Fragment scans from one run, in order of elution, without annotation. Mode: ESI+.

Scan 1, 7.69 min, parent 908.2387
mz 91.057 intens 162, mz 165.028 intens 122, mz 167.055 intens 202, mz 207.031 intens 321, mz 223.064 intens 250
mz 225.041 intens 579, mz 226.044 intens 223, mz 266.999 intens 438, mz 281.051 intens 324, mz 285.009 intens 436
mz 297.085 intens 213, mz 299.062 intens 917, mz 300.062 intens 189, mz 301.051 intens 125, mz 343.001 intens 183
mz 355.069 intens 725, mz 356.067 intens 189, mz 357.073 intens 181, mz 358.075 intens 181, mz 359.030 intens 298
mz 360.033 intens 135, mz 371.103 intens 999, mz 372.105 intens 372, mz 373.098 intens 356, mz 429.090 intens 263
mz 430.090 intens 197, mz 445.124 intens 399, mz 503.102 intens 154

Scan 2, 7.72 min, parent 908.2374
mz 147.068 intens 153, mz 149.048 intens 168, mz 207.033 intens 153, mz 209.016 intens 155, mz 223.065 intens 346
mz 225.044 intens 477, mz 227.041 intens 160, mz 265.019 intens 173, mz 266.999 intens 428, mz 281.051 intens 266
mz 283.032 intens 238, mz 285.012 intens 518, mz 297.079 intens 309, mz 299.060 intens 614, mz 300.061 intens 242
mz 301.061 intens 176, mz 341.015 intens 238, mz 355.068 intens 655, mz 356.073 intens 312, mz 359.027 intens 403
mz 361.020 intens 137, mz 371.103 intens 999, mz 372.107 intens 289, mz 373.103 intens 295, mz 429.088 intens 180
mz 431.089 intens 129, mz 445.118 intens 586, mz 446.116 intens 318

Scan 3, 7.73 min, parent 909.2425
mz 149.046 intens 119, mz 207.035 intens 124, mz 223.065 intens 350, mz 225.043 intens 340, mz 226.042 intens 168
mz 267.005 intens 185, mz 281.052 intens 152, mz 283.031 intens 165, mz 285.011 intens 375, mz 286.019 intens 99
mz 297.087 intens 180, mz 298.086 intens 96, mz 299.061 intens 597, mz 300.065 intens 177, mz 301.052 intens 111
mz 341.015 intens 185, mz 344.983 intens 111, mz 355.072 intens 592, mz 356.072 intens 206, mz 359.025 intens 251
mz 360.029 intens 107, mz 371.101 intens 999, mz 372.103 intens 426, mz 373.096 intens 192, mz 429.090 intens 312
mz 445.113 intens 227, mz 446.124 intens 189, mz 447.113 intens 104

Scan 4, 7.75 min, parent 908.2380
mz 147.066 intens 101, mz 207.032 intens 114, mz 223.066 intens 295, mz 225.045 intens 655, mz 265.017 intens 119
mz 266.999 intens 204, mz 268.000 intens 108, mz 269.984 intens 97, mz 281.050 intens 199, mz 285.010 intens 329
mz 286.014 intens 143, mz 287.005 intens 97, mz 297.083 intens 282, mz 299.062 intens 868, mz 300.061 intens 167
mz 355.070 intens 672, mz 356.067 intens 170, mz 359.027 intens 285, mz 360.028 intens 139, mz 361.039 intens 110
mz 371.099 intens 999, mz 372.103 intens 414, mz 373.098 intens 139, mz 429.085 intens 243, mz 430.086 intens 194
mz 445.122 intens 426, mz 446.119 intens 216, mz 447.113 intens 115

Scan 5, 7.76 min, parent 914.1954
mz 223.064 intens 119, mz 225.045 intens 115, mz 229.925 intens 145, mz 243.937 intens 77, mz 245.938 intens 118
mz 247.930 intens 65, mz 248.917 intens 58, mz 250.909 intens 70, mz 267.001 intens 73, mz 285.008 intens 72
mz 287.011 intens 92, mz 297.084 intens 68, mz 298.085 intens 58, mz 299.065 intens 113, mz 301.063 intens 101
mz 355.067 intens 109, mz 356.070 intens 80, mz 357.077 intens 64, mz 358.067 intens 58, mz 359.028 intens 74
mz 360.025 intens 64, mz 371.100 intens 238, mz 372.105 intens 103, mz 373.102 intens 148, mz 445.115 intens 61
mz 446.119 intens 122, mz 447.123 intens 112, mz 914.193 intens 999

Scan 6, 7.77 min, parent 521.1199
mz 147.064 intens 78, mz 149.048 intens 107, mz 151.033 intens 66, mz 167.052 intens 140, mz 191.003 intens 153
mz 207.034 intens 112, mz 209.010 intens 290, mz 210.013 intens 107, mz 223.063 intens 999, mz 224.063 intens 140
mz 225.043 intens 921, mz 226.048 intens 151, mz 227.036 intens 114, mz 267.002 intens 78, mz 268.001 intens 59
mz 278.006 intens 66, mz 281.052 intens 270, mz 282.052 intens 121, mz 283.054 intens 85, mz 285.030 intens 59
mz 286.033 intens 80, mz 299.063 intens 579, mz 300.058 intens 286, mz 344.984 intens 71, mz 415.039 intens 153
mz 415.786 intens 59, mz 416.036 intens 80, mz 503.119 intens 66

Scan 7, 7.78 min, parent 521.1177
mz 147.066 intens 66, mz 149.041 intens 54, mz 167.055 intens 122, mz 191.000 intens 213, mz 207.031 intens 108
mz 208.035 intens 100, mz 209.028 intens 79, mz 211.009 intens 56, mz 223.063 intens 999, mz 224.065 intens 173
mz 225.044 intens 899, mz 226.044 intens 206, mz 227.024 intens 89, mz 227.039 intens 127, mz 239.114 intens 98
mz 248.986 intens 63, mz 266.998 intens 70, mz 281.050 intens 117, mz 283.042 intens 58, mz 284.024 intens 105
mz 299.063 intens 659, mz 300.055 intens 80, mz 301.064 intens 124, mz 326.964 intens 77, mz 344.972 intens 77
mz 359.209 intens 59, mz 415.036 intens 103, mz 456.186 intens 63

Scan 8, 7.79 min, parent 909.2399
mz 149.045 intens 119, mz 207.031 intens 145, mz 223.063 intens 224, mz 225.044 intens 301, mz 226.047 intens 114
mz 265.022 intens 101, mz 266.996 intens 297, mz 281.051 intens 241, mz 283.034 intens 135, mz 285.010 intens 378
mz 297.083 intens 251, mz 299.061 intens 586, mz 300.063 intens 130, mz 301.057 intens 89, mz 355.071 intens 435
mz 356.068 intens 138, mz 357.068 intens 138, mz 359.028 intens 232, mz 360.028 intens 111, mz 371.100 intens 999
mz 372.102 intens 399, mz 373.097 intens 293, mz 429.086 intens 314, mz 431.090 intens 92, mz 445.122 intens 442
mz 446.119 intens 243, mz 447.117 intens 115, mz 503.109 intens 98

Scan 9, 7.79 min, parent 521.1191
mz 107.968 intens 56, mz 167.052 intens 48, mz 191.001 intens 125, mz 207.032 intens 161, mz 209.010 intens 206
mz 210.014 intens 56, mz 211.095 intens 43, mz 223.064 intens 896, mz 224.064 intens 130, mz 225.044 intens 999
mz 226.043 intens 164, mz 227.045 intens 125, mz 239.098 intens 71, mz 248.986 intens 104, mz 265.015 intens 61
mz 266.997 intens 80, mz 281.051 intens 187, mz 282.042 intens 62, mz 284.062 intens 56, mz 297.094 intens 49
mz 299.064 intens 601, mz 300.063 intens 277, mz 301.061 intens 138, mz 344.979 intens 45, mz 355.074 intens 78
mz 415.037 intens 138, mz 459.849 intens 54, mz 505.102 intens 49

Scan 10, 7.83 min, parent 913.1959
mz 207.033 intens 72, mz 223.062 intens 119, mz 225.043 intens 149, mz 226.042 intens 70, mz 266.999 intens 66
mz 268.001 intens 50, mz 281.051 intens 100, mz 285.009 intens 175, mz 287.007 intens 46, mz 297.082 intens 46
mz 299.061 intens 235, mz 300.062 intens 91, mz 355.071 intens 166, mz 356.068 intens 138, mz 357.064 intens 90
mz 359.029 intens 90, mz 360.027 intens 48, mz 371.100 intens 280, mz 372.105 intens 194, mz 373.100 intens 129
mz 374.097 intens 62, mz 429.093 intens 54, mz 430.089 intens 54, mz 431.092 intens 79, mz 445.123 intens 78
mz 446.120 intens 114, mz 447.126 intens 70, mz 913.191 intens 999

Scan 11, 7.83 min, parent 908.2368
mz 149.044 intens 105, mz 207.033 intens 137, mz 223.062 intens 341, mz 225.044 intens 393, mz 266.998 intens 183
mz 281.051 intens 246, mz 283.027 intens 109, mz 285.011 intens 378, mz 286.009 intens 110, mz 287.011 intens 111
mz 297.081 intens 242, mz 298.083 intens 119, mz 299.063 intens 821, mz 300.065 intens 192, mz 301.057 intens 107
mz 341.016 intens 112, mz 355.069 intens 530, mz 356.073 intens 158, mz 359.028 intens 194, mz 360.026 intens 98
mz 371.101 intens 999, mz 372.102 intens 252, mz 373.096 intens 167, mz 429.088 intens 218, mz 430.090 intens 150
mz 445.123 intens 418, mz 446.120 intens 134, mz 447.119 intens 176

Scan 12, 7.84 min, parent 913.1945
mz 207.033 intens 39, mz 223.066 intens 91, mz 225.045 intens 132, mz 266.997 intens 39, mz 281.050 intens 76
mz 282.056 intens 41, mz 285.011 intens 77, mz 286.009 intens 36, mz 297.080 intens 46, mz 299.065 intens 148
mz 300.064 intens 109, mz 301.061 intens 51, mz 355.070 intens 188, mz 356.070 intens 118, mz 357.066 intens 60
mz 359.030 intens 57, mz 361.028 intens 35, mz 371.101 intens 303, mz 372.101 intens 248, mz 373.096 intens 101
mz 374.090 intens 39, mz 429.087 intens 98, mz 430.090 intens 49, mz 431.090 intens 43, mz 445.117 intens 103
mz 446.124 intens 91, mz 447.119 intens 79, mz 913.195 intens 999

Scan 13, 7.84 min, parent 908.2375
mz 149.045 intens 206, mz 207.032 intens 259, mz 223.061 intens 337, mz 225.043 intens 599, mz 227.039 intens 149
mz 266.999 intens 285, mz 281.050 intens 346, mz 283.034 intens 184, mz 285.010 intens 628, mz 287.008 intens 132
mz 297.082 intens 278, mz 298.082 intens 129, mz 299.060 intens 766, mz 300.063 intens 229, mz 301.057 intens 145
mz 355.070 intens 893, mz 356.071 intens 336, mz 357.069 intens 116, mz 359.029 intens 373, mz 360.035 intens 186
mz 371.100 intens 999, mz 372.100 intens 332, mz 373.089 intens 129, mz 429.088 intens 208, mz 430.087 intens 124
mz 445.121 intens 473, mz 446.121 intens 174, mz 447.121 intens 123

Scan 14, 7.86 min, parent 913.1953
mz 207.032 intens 43, mz 223.065 intens 100, mz 224.064 intens 37, mz 225.044 intens 88, mz 226.046 intens 37
mz 281.049 intens 63, mz 285.013 intens 90, mz 286.011 intens 40, mz 297.084 intens 111, mz 298.083 intens 50
mz 299.063 intens 205, mz 300.063 intens 130, mz 355.068 intens 160, mz 356.069 intens 140, mz 357.069 intens 92
mz 359.031 intens 56, mz 371.102 intens 339, mz 372.102 intens 129, mz 373.098 intens 155, mz 374.095 intens 42
mz 429.091 intens 85, mz 430.088 intens 51, mz 431.088 intens 45, mz 445.120 intens 100, mz 446.121 intens 107
mz 447.116 intens 83, mz 448.117 intens 40, mz 913.193 intens 999

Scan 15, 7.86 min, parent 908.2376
mz 149.046 intens 132, mz 167.056 intens 95, mz 207.032 intens 227, mz 223.063 intens 302, mz 225.044 intens 523
mz 226.045 intens 95, mz 265.021 intens 128, mz 266.997 intens 319, mz 281.053 intens 316, mz 282.050 intens 127
mz 285.011 intens 353, mz 286.009 intens 121, mz 297.081 intens 262, mz 298.083 intens 96, mz 299.061 intens 737
mz 300.064 intens 93, mz 355.070 intens 851, mz 356.068 intens 195, mz 357.073 intens 104, mz 359.028 intens 320
mz 360.027 intens 122, mz 371.102 intens 999, mz 372.102 intens 370, mz 373.094 intens 140, mz 429.091 intens 199
mz 445.121 intens 502, mz 446.120 intens 148, mz 908.240 intens 164

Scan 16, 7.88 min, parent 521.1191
mz 147.062 intens 71, mz 149.044 intens 77, mz 167.056 intens 95, mz 191.000 intens 87, mz 207.031 intens 124
mz 209.012 intens 127, mz 223.063 intens 999, mz 224.063 intens 201, mz 225.044 intens 728, mz 226.044 intens 133
mz 227.019 intens 52, mz 281.052 intens 162, mz 297.084 intens 49, mz 299.062 intens 586, mz 300.066 intens 114
mz 301.062 intens 63, mz 415.040 intens 115, mz 416.038 intens 43

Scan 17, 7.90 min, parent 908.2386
mz 149.044 intens 84, mz 207.033 intens 72, mz 223.064 intens 256, mz 225.042 intens 308, mz 267.001 intens 136
mz 281.051 intens 218, mz 285.009 intens 324, mz 286.006 intens 74, mz 297.085 intens 243, mz 298.082 intens 89
mz 299.061 intens 556, mz 300.063 intens 131, mz 301.060 intens 82, mz 355.070 intens 685, mz 356.070 intens 187
mz 357.067 intens 153, mz 359.028 intens 172, mz 360.027 intens 69, mz 371.102 intens 999, mz 372.102 intens 269
mz 373.096 intens 199, mz 429.088 intens 277, mz 430.090 intens 100, mz 445.121 intens 513, mz 446.119 intens 195
mz 447.118 intens 126, mz 519.138 intens 80, mz 908.244 intens 106

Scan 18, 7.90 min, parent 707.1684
mz 153.007 intens 41, mz 184.879 intens 39, mz 191.000 intens 43, mz 207.027 intens 28, mz 224.070 intens 33
mz 225.066 intens 58, mz 240.944 intens 44, mz 249.988 intens 28, mz 267.022 intens 40, mz 286.002 intens 36
mz 299.033 intens 29, mz 302.057 intens 40, mz 326.193 intens 36, mz 341.974 intens 29, mz 344.972 intens 36
mz 348.872 intens 32, mz 355.075 intens 86, mz 357.071 intens 29, mz 364.710 intens 29, mz 371.086 intens 55
mz 371.118 intens 39, mz 525.643 intens 32, mz 529.777 intens 32, mz 563.495 intens 30, mz 608.140 intens 33
mz 699.477 intens 32, mz 705.477 intens 44, mz 707.166 intens 999

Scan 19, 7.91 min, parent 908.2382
mz 149.046 intens 89, mz 223.064 intens 207, mz 224.064 intens 58, mz 225.044 intens 235, mz 266.998 intens 92
mz 281.052 intens 128, mz 285.011 intens 184, mz 286.008 intens 64, mz 297.082 intens 210, mz 299.061 intens 443
mz 300.062 intens 136, mz 355.069 intens 460, mz 356.071 intens 197, mz 357.069 intens 123, mz 359.029 intens 210
mz 360.026 intens 58, mz 371.101 intens 999, mz 372.101 intens 360, mz 373.095 intens 211, mz 374.099 intens 67
mz 429.093 intens 243, mz 430.088 intens 100, mz 431.087 intens 74, mz 445.119 intens 432, mz 446.120 intens 187
mz 447.119 intens 102, mz 448.121 intens 63, mz 908.241 intens 90

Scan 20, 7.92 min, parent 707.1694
mz 184.878 intens 55, mz 239.099 intens 55, mz 245.098 intens 58, mz 253.922 intens 58, mz 264.907 intens 64
mz 268.975 intens 58, mz 269.000 intens 55, mz 269.992 intens 78, mz 287.005 intens 64, mz 304.022 intens 58
mz 344.969 intens 53, mz 348.123 intens 58, mz 357.073 intens 142, mz 374.091 intens 69, mz 382.774 intens 78
mz 401.982 intens 75, mz 407.784 intens 53, mz 447.116 intens 61, mz 450.750 intens 53, mz 451.251 intens 58
mz 479.711 intens 61, mz 550.758 intens 67, mz 563.502 intens 97, mz 580.975 intens 53, mz 582.065 intens 55
mz 654.152 intens 67, mz 705.146 intens 61, mz 707.164 intens 999

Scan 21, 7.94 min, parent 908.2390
mz 207.034 intens 127, mz 223.064 intens 203, mz 224.064 intens 66, mz 225.045 intens 217, mz 226.044 intens 56
mz 267.001 intens 88, mz 281.051 intens 182, mz 283.033 intens 61, mz 285.010 intens 173, mz 297.082 intens 192
mz 299.062 intens 452, mz 300.062 intens 107, mz 301.060 intens 76, mz 341.019 intens 76, mz 355.068 intens 437
mz 356.071 intens 154, mz 357.070 intens 98, mz 359.030 intens 135, mz 360.027 intens 70, mz 371.101 intens 999
mz 372.102 intens 273, mz 373.099 intens 242, mz 429.090 intens 179, mz 430.094 intens 81, mz 445.120 intens 375
mz 446.121 intens 164, mz 447.119 intens 109, mz 503.110 intens 54

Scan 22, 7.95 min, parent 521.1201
mz 91.057 intens 49, mz 147.063 intens 43, mz 149.046 intens 91, mz 167.056 intens 106, mz 191.002 intens 89
mz 207.032 intens 143, mz 209.012 intens 112, mz 223.064 intens 999, mz 224.064 intens 206, mz 225.043 intens 680
mz 226.045 intens 110, mz 227.023 intens 72, mz 227.042 intens 49, mz 266.998 intens 49, mz 281.052 intens 140
mz 282.050 intens 49, mz 283.031 intens 42, mz 299.061 intens 802, mz 300.062 intens 200, mz 301.058 intens 78
mz 344.977 intens 65, mz 359.029 intens 55, mz 415.038 intens 75, mz 416.037 intens 60, mz 417.029 intens 46

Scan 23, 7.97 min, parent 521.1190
mz 149.045 intens 95, mz 167.056 intens 97, mz 191.000 intens 101, mz 192.002 intens 48, mz 207.030 intens 138
mz 208.033 intens 44, mz 209.012 intens 139, mz 223.064 intens 999, mz 224.065 intens 209, mz 225.043 intens 701
mz 226.041 intens 130, mz 227.023 intens 70, mz 227.044 intens 63, mz 265.016 intens 56, mz 267.001 intens 78
mz 281.052 intens 148, mz 283.036 intens 54, mz 297.083 intens 53, mz 299.062 intens 879, mz 300.062 intens 156
mz 301.063 intens 141, mz 344.976 intens 43, mz 359.027 intens 42, mz 415.036 intens 102, mz 416.044 intens 51

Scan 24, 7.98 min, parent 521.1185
mz 149.046 intens 84, mz 167.055 intens 136, mz 191.001 intens 66, mz 207.033 intens 98, mz 209.012 intens 173
mz 223.063 intens 999, mz 224.065 intens 191, mz 225.044 intens 606, mz 226.044 intens 97, mz 227.024 intens 82
mz 239.095 intens 70, mz 281.052 intens 145, mz 283.034 intens 72, mz 297.083 intens 63, mz 299.062 intens 891
mz 300.063 intens 152, mz 301.061 intens 87, mz 344.976 intens 62, mz 359.027 intens 40, mz 415.038 intens 99

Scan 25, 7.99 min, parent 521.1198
mz 147.065 intens 57, mz 149.044 intens 60, mz 167.054 intens 80, mz 191.002 intens 88, mz 207.032 intens 177
mz 209.012 intens 103, mz 223.064 intens 999, mz 224.063 intens 259, mz 225.044 intens 616, mz 226.045 intens 121
mz 227.036 intens 100, mz 281.053 intens 157, mz 282.048 intens 52, mz 283.029 intens 57, mz 297.083 intens 52
mz 299.062 intens 764, mz 300.064 intens 149, mz 301.059 intens 70, mz 359.028 intens 56, mz 415.040 intens 69
mz 416.040 intens 43

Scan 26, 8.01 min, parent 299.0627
mz 100.076 intens 116, mz 117.950 intens 98, mz 154.093 intens 107, mz 191.144 intens 85, mz 201.889 intens 112
mz 205.019 intens 67, mz 212.896 intens 116, mz 230.094 intens 80, mz 233.900 intens 98, mz 242.850 intens 94
mz 251.909 intens 112, mz 251.988 intens 85, mz 265.020 intens 120, mz 266.995 intens 170, mz 267.997 intens 89
mz 269.119 intens 116, mz 269.901 intens 71, mz 274.925 intens 94, mz 281.047 intens 49, mz 283.037 intens 303
mz 291.091 intens 71, mz 299.061 intens 999

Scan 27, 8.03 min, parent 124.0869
mz 106.074 intens 108, mz 124.087 intens 999

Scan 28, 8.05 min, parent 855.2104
mz 150.039 intens 22, mz 167.057 intens 30, mz 217.968 intens 23, mz 223.059 intens 46, mz 225.053 intens 36
mz 267.002 intens 20, mz 281.051 intens 22, mz 285.011 intens 28, mz 299.062 intens 47, mz 302.058 intens 21
mz 355.066 intens 35, mz 356.070 intens 58, mz 357.075 intens 39, mz 359.026 intens 42, mz 361.024 intens 31
mz 371.097 intens 42, mz 372.100 intens 68, mz 373.091 intens 74, mz 375.095 intens 25, mz 415.044 intens 28
mz 430.082 intens 23, mz 445.110 intens 23, mz 445.142 intens 22, mz 446.123 intens 51, mz 447.098 intens 43
mz 852.262 intens 29, mz 853.229 intens 256, mz 855.207 intens 999

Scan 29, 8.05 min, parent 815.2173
mz 147.065 intens 219, mz 149.047 intens 377, mz 165.078 intens 114, mz 167.059 intens 346, mz 168.055 intens 77
mz 221.080 intens 80, mz 222.083 intens 77, mz 223.078 intens 108, mz 225.042 intens 411, mz 226.041 intens 131
mz 239.096 intens 597, mz 240.096 intens 126, mz 265.021 intens 193, mz 267.000 intens 254, mz 281.047 intens 363
mz 285.009 intens 308, mz 299.060 intens 707, mz 300.062 intens 231, mz 301.059 intens 123, mz 344.978 intens 82
mz 355.070 intens 999, mz 356.070 intens 381, mz 357.065 intens 161, mz 359.027 intens 257, mz 415.036 intens 132
mz 418.996 intens 158, mz 429.093 intens 112, mz 489.063 intens 96

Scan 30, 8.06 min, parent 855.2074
mz 149.043 intens 29, mz 207.033 intens 22, mz 223.062 intens 28, mz 225.044 intens 58, mz 239.091 intens 17
mz 240.095 intens 17, mz 281.052 intens 27, mz 285.014 intens 31, mz 299.060 intens 42, mz 300.059 intens 22
mz 355.068 intens 63, mz 356.068 intens 41, mz 357.067 intens 68, mz 358.078 intens 21, mz 359.026 intens 19
mz 361.018 intens 21, mz 371.102 intens 89, mz 372.108 intens 68, mz 373.103 intens 70, mz 374.099 intens 22
mz 430.095 intens 33, mz 431.092 intens 19, mz 445.120 intens 25, mz 446.120 intens 47, mz 447.122 intens 37
mz 448.119 intens 23, mz 853.226 intens 91, mz 855.207 intens 999

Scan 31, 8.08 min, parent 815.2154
mz 91.057 intens 68, mz 147.066 intens 126, mz 149.044 intens 273, mz 167.056 intens 199, mz 221.084 intens 153
mz 225.042 intens 235, mz 239.094 intens 504, mz 240.097 intens 147, mz 268.983 intens 73, mz 281.055 intens 133
mz 283.031 intens 77, mz 285.010 intens 240, mz 286.009 intens 78, mz 299.062 intens 721, mz 300.060 intens 132
mz 301.057 intens 131, mz 344.978 intens 95, mz 355.068 intens 999, mz 356.070 intens 324, mz 357.068 intens 201
mz 359.028 intens 169, mz 415.038 intens 213, mz 416.038 intens 80, mz 418.996 intens 112, mz 429.088 intens 172
mz 430.089 intens 79, mz 503.111 intens 132, mz 504.110 intens 68

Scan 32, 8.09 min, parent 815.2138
mz 147.064 intens 119, mz 149.045 intens 378, mz 167.055 intens 191, mz 207.033 intens 68, mz 221.083 intens 164
mz 225.044 intens 237, mz 239.095 intens 506, mz 240.096 intens 106, mz 265.018 intens 65, mz 266.998 intens 105
mz 281.053 intens 151, mz 283.032 intens 90, mz 285.009 intens 241, mz 299.062 intens 794, mz 300.064 intens 178
mz 301.060 intens 108, mz 326.964 intens 103, mz 344.977 intens 141, mz 355.072 intens 999, mz 356.071 intens 328
mz 357.069 intens 178, mz 359.028 intens 170, mz 400.985 intens 70, mz 415.038 intens 191, mz 418.997 intens 87
mz 429.088 intens 151, mz 431.088 intens 69, mz 503.106 intens 123

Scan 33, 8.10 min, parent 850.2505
mz 149.042 intens 158, mz 167.055 intens 195, mz 207.031 intens 241, mz 223.064 intens 541, mz 225.043 intens 593
mz 226.043 intens 204, mz 266.999 intens 323, mz 281.051 intens 310, mz 285.008 intens 300, mz 286.010 intens 183
mz 297.083 intens 341, mz 299.061 intens 643, mz 300.066 intens 174, mz 301.061 intens 183, mz 355.071 intens 919
mz 356.069 intens 236, mz 357.071 intens 127, mz 359.031 intens 265, mz 361.022 intens 129, mz 371.102 intens 999
mz 372.102 intens 508, mz 373.099 intens 243, mz 429.089 intens 278, mz 430.088 intens 120, mz 445.117 intens 581
mz 446.120 intens 289, mz 447.116 intens 150, mz 808.011 intens 133

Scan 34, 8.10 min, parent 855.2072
mz 223.062 intens 47, mz 225.043 intens 43, mz 226.046 intens 20, mz 281.057 intens 31, mz 283.037 intens 17
mz 284.030 intens 24, mz 285.013 intens 42, mz 286.008 intens 18, mz 298.085 intens 21, mz 299.063 intens 66
mz 300.064 intens 35, mz 301.057 intens 26, mz 355.069 intens 70, mz 356.072 intens 66, mz 357.067 intens 48
mz 359.028 intens 36, mz 371.098 intens 106, mz 372.102 intens 68, mz 373.097 intens 69, mz 374.098 intens 28
mz 429.086 intens 37, mz 430.089 intens 35, mz 431.088 intens 36, mz 445.120 intens 34, mz 446.119 intens 30
mz 447.116 intens 35, mz 853.227 intens 40, mz 855.207 intens 999

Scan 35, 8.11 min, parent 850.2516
mz 149.044 intens 90, mz 167.057 intens 82, mz 207.031 intens 143, mz 223.065 intens 235, mz 224.063 intens 71
mz 225.044 intens 229, mz 266.999 intens 138, mz 281.048 intens 125, mz 285.010 intens 369, mz 286.013 intens 76
mz 297.082 intens 192, mz 299.062 intens 430, mz 300.064 intens 85, mz 341.020 intens 78, mz 355.070 intens 578
mz 356.068 intens 135, mz 357.068 intens 100, mz 359.030 intens 234, mz 371.101 intens 999, mz 372.104 intens 308
mz 373.100 intens 230, mz 429.089 intens 171, mz 430.091 intens 73, mz 445.119 intens 444, mz 446.118 intens 189
mz 447.124 intens 98, mz 503.109 intens 111, mz 808.001 intens 67

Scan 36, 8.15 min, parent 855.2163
mz 190.901 intens 34, mz 207.029 intens 37, mz 225.053 intens 35, mz 281.051 intens 41, mz 285.010 intens 38
mz 286.010 intens 59, mz 299.062 intens 86, mz 299.088 intens 35, mz 301.079 intens 43, mz 355.067 intens 60
mz 361.024 intens 46, mz 362.019 intens 43, mz 371.103 intens 57, mz 372.106 intens 85, mz 373.104 intens 101
mz 445.120 intens 36, mz 447.121 intens 73, mz 853.227 intens 793, mz 855.212 intens 999

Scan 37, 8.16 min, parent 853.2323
mz 149.042 intens 83, mz 188.987 intens 72, mz 207.038 intens 115, mz 223.065 intens 151, mz 225.045 intens 84
mz 225.062 intens 101, mz 266.995 intens 158, mz 283.044 intens 72, mz 285.012 intens 119, mz 297.080 intens 66
mz 299.061 intens 158, mz 301.060 intens 90, mz 342.016 intens 65, mz 355.076 intens 446, mz 356.068 intens 180
mz 359.018 intens 153, mz 360.025 intens 97, mz 371.101 intens 243, mz 372.108 intens 165, mz 373.097 intens 219
mz 429.094 intens 128, mz 445.113 intens 95, mz 446.126 intens 79, mz 447.118 intens 101, mz 693.999 intens 81
mz 808.003 intens 264, mz 809.033 intens 99, mz 853.231 intens 999

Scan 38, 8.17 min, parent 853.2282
mz 91.054 intens 111, mz 149.044 intens 70, mz 211.009 intens 86, mz 223.067 intens 76, mz 225.045 intens 227
mz 266.999 intens 76, mz 268.002 intens 111, mz 281.056 intens 90, mz 283.030 intens 177, mz 285.018 intens 137
mz 286.015 intens 78, mz 297.073 intens 66, mz 299.070 intens 92, mz 300.075 intens 181, mz 341.017 intens 80
mz 355.070 intens 201, mz 356.069 intens 92, mz 360.019 intens 183, mz 371.097 intens 446, mz 372.101 intens 253
mz 373.100 intens 285, mz 443.179 intens 70, mz 445.102 intens 102, mz 446.118 intens 171, mz 447.117 intens 92
mz 675.987 intens 107, mz 807.996 intens 330, mz 853.229 intens 999

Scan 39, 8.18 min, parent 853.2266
mz 167.049 intens 85, mz 224.064 intens 78, mz 224.097 intens 73, mz 225.048 intens 192, mz 226.042 intens 95
mz 239.100 intens 70, mz 267.004 intens 213, mz 267.994 intens 87, mz 285.008 intens 245, mz 297.080 intens 143
mz 299.061 intens 262, mz 300.060 intens 155, mz 343.037 intens 70, mz 343.772 intens 78, mz 355.075 intens 182
mz 357.062 intens 136, mz 359.029 intens 192, mz 371.100 intens 342, mz 372.093 intens 133, mz 373.095 intens 150
mz 375.103 intens 92, mz 445.130 intens 80, mz 446.120 intens 167, mz 513.180 intens 80, mz 523.961 intens 73
mz 543.961 intens 85, mz 807.999 intens 550, mz 853.230 intens 999

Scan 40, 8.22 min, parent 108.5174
mz 80.051 intens 838, mz 86.507 intens 999, mz 97.949 intens 580, mz 98.510 intens 419, mz 108.516 intens 838

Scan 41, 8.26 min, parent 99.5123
mz 78.995 intens 84, mz 88.005 intens 327, mz 89.111 intens 84, mz 97.011 intens 999, mz 98.009 intens 124

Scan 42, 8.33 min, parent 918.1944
mz 229.922 intens 83, mz 245.935 intens 66, mz 247.931 intens 127, mz 248.919 intens 48, mz 250.911 intens 56
mz 321.930 intens 67, mz 453.949 intens 45, mz 565.964 intens 42, mz 677.979 intens 98, mz 789.987 intens 177
mz 914.193 intens 631, mz 915.194 intens 999, mz 916.192 intens 528, mz 918.196 intens 90

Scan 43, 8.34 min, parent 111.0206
mz 78.999 intens 154, mz 88.005 intens 818, mz 89.002 intens 74, mz 97.009 intens 999, mz 98.008 intens 172
mz 100.013 intens 189, mz 106.015 intens 311, mz 107.015 intens 84, mz 109.018 intens 104

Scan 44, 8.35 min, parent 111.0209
mz 79.000 intens 193, mz 79.996 intens 59, mz 83.998 intens 99, mz 88.004 intens 998, mz 88.038 intens 41
mz 89.004 intens 66, mz 90.000 intens 45, mz 92.014 intens 58, mz 97.010 intens 999, mz 98.007 intens 178
mz 100.011 intens 210, mz 102.050 intens 52, mz 106.014 intens 292, mz 107.011 intens 63, mz 109.018 intens 120

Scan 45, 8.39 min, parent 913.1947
mz 223.065 intens 90, mz 224.064 intens 30, mz 225.043 intens 103, mz 226.041 intens 35, mz 266.999 intens 48
mz 281.050 intens 57, mz 285.009 intens 93, mz 286.013 intens 43, mz 297.083 intens 70, mz 299.060 intens 150
mz 300.067 intens 48, mz 301.059 intens 38, mz 355.069 intens 154, mz 356.071 intens 119, mz 357.066 intens 70
mz 358.073 intens 33, mz 359.026 intens 51, mz 371.102 intens 281, mz 372.101 intens 190, mz 373.098 intens 158
mz 374.096 intens 52, mz 429.087 intens 49, mz 430.091 intens 34, mz 431.087 intens 40, mz 445.119 intens 76
mz 446.121 intens 82, mz 447.121 intens 72, mz 913.193 intens 999

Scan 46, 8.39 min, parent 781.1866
mz 80.937 intens 60, mz 87.050 intens 66, mz 167.054 intens 83, mz 169.035 intens 66, mz 191.001 intens 63
mz 214.065 intens 63, mz 225.051 intens 94, mz 235.894 intens 63, mz 281.053 intens 72, mz 284.801 intens 80
mz 285.013 intens 238, mz 299.079 intens 72, mz 299.152 intens 77, mz 300.056 intens 97, mz 306.089 intens 106
mz 344.984 intens 66, mz 355.067 intens 180, mz 356.077 intens 132, mz 371.096 intens 74, mz 429.093 intens 123
mz 430.079 intens 66, mz 510.218 intens 86, mz 563.063 intens 63, mz 612.970 intens 66, mz 664.456 intens 69
mz 764.022 intens 77, mz 779.229 intens 69, mz 781.195 intens 999

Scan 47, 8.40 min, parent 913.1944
mz 207.032 intens 30, mz 223.063 intens 67, mz 224.061 intens 33, mz 225.044 intens 74, mz 267.000 intens 42
mz 282.050 intens 34, mz 285.010 intens 73, mz 286.010 intens 37, mz 297.081 intens 47, mz 299.064 intens 106
mz 300.064 intens 52, mz 301.060 intens 41, mz 355.070 intens 118, mz 356.073 intens 52, mz 357.067 intens 62
mz 359.030 intens 43, mz 360.029 intens 48, mz 361.026 intens 30, mz 371.102 intens 269, mz 372.102 intens 149
mz 373.100 intens 120, mz 374.100 intens 48, mz 429.093 intens 33, mz 430.095 intens 54, mz 445.117 intens 88
mz 446.120 intens 88, mz 447.119 intens 56, mz 913.196 intens 999

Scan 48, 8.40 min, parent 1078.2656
mz 167.058 intens 74, mz 225.044 intens 156, mz 226.045 intens 64, mz 266.999 intens 74, mz 281.055 intens 62
mz 285.008 intens 86, mz 286.013 intens 64, mz 299.059 intens 130, mz 300.060 intens 116, mz 302.060 intens 59
mz 343.012 intens 47, mz 355.070 intens 68, mz 355.094 intens 51, mz 357.066 intens 209, mz 359.043 intens 102
mz 361.027 intens 109, mz 371.106 intens 98, mz 372.100 intens 108, mz 373.097 intens 202, mz 429.092 intens 58
mz 445.114 intens 68, mz 446.125 intens 65, mz 447.115 intens 98, mz 505.106 intens 58, mz 913.195 intens 194
mz 914.180 intens 139, mz 916.217 intens 52, mz 1078.263 intens 999

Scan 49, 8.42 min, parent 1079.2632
mz 285.010 intens 46, mz 299.043 intens 42, mz 301.055 intens 43, mz 357.073 intens 68, mz 371.100 intens 60
mz 372.103 intens 83, mz 373.096 intens 52, mz 374.103 intens 41, mz 447.119 intens 66, mz 448.119 intens 39
mz 913.182 intens 40, mz 914.195 intens 51, mz 915.200 intens 41, mz 1077.268 intens 939, mz 1079.264 intens 999

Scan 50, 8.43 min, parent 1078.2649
mz 207.032 intens 38, mz 223.070 intens 47, mz 225.042 intens 63, mz 268.999 intens 31, mz 281.051 intens 35
mz 285.011 intens 127, mz 299.063 intens 93, mz 300.063 intens 37, mz 301.058 intens 37, mz 355.068 intens 147
mz 356.071 intens 120, mz 357.067 intens 91, mz 358.072 intens 33, mz 359.025 intens 77, mz 360.024 intens 38
mz 361.030 intens 32, mz 371.103 intens 132, mz 372.112 intens 57, mz 373.098 intens 87, mz 374.097 intens 41
mz 429.093 intens 46, mz 445.124 intens 56, mz 446.123 intens 99, mz 447.118 intens 81, mz 913.197 intens 56
mz 914.193 intens 48, mz 915.199 intens 33, mz 1078.266 intens 999

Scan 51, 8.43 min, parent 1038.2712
mz 147.066 intens 247, mz 149.046 intens 569, mz 167.055 intens 475, mz 221.086 intens 389, mz 225.042 intens 670
mz 226.048 intens 205, mz 227.039 intens 122, mz 239.095 intens 739, mz 240.096 intens 130, mz 265.013 intens 126
mz 266.997 intens 126, mz 281.053 intens 378, mz 282.056 intens 148, mz 285.006 intens 288, mz 295.100 intens 200
mz 299.061 intens 999, mz 300.062 intens 211, mz 301.059 intens 138, mz 341.022 intens 136, mz 344.975 intens 190
mz 355.073 intens 965, mz 356.069 intens 267, mz 357.071 intens 200, mz 359.027 intens 362, mz 360.029 intens 185
mz 429.082 intens 250, mz 430.092 intens 150, mz 503.115 intens 162

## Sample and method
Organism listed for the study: Homo sapiens
Instrument: maXis
Preparation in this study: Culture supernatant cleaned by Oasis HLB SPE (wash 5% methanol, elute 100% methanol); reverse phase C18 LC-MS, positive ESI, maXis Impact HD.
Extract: SPE, 100% methanol elution
Medium: tryptic soy broth
Method: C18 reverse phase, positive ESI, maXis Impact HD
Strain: Enterococcus faecium ERV165
Setting: anaerobic
Material: culture supernatant
Dataset: HMP cultures full set
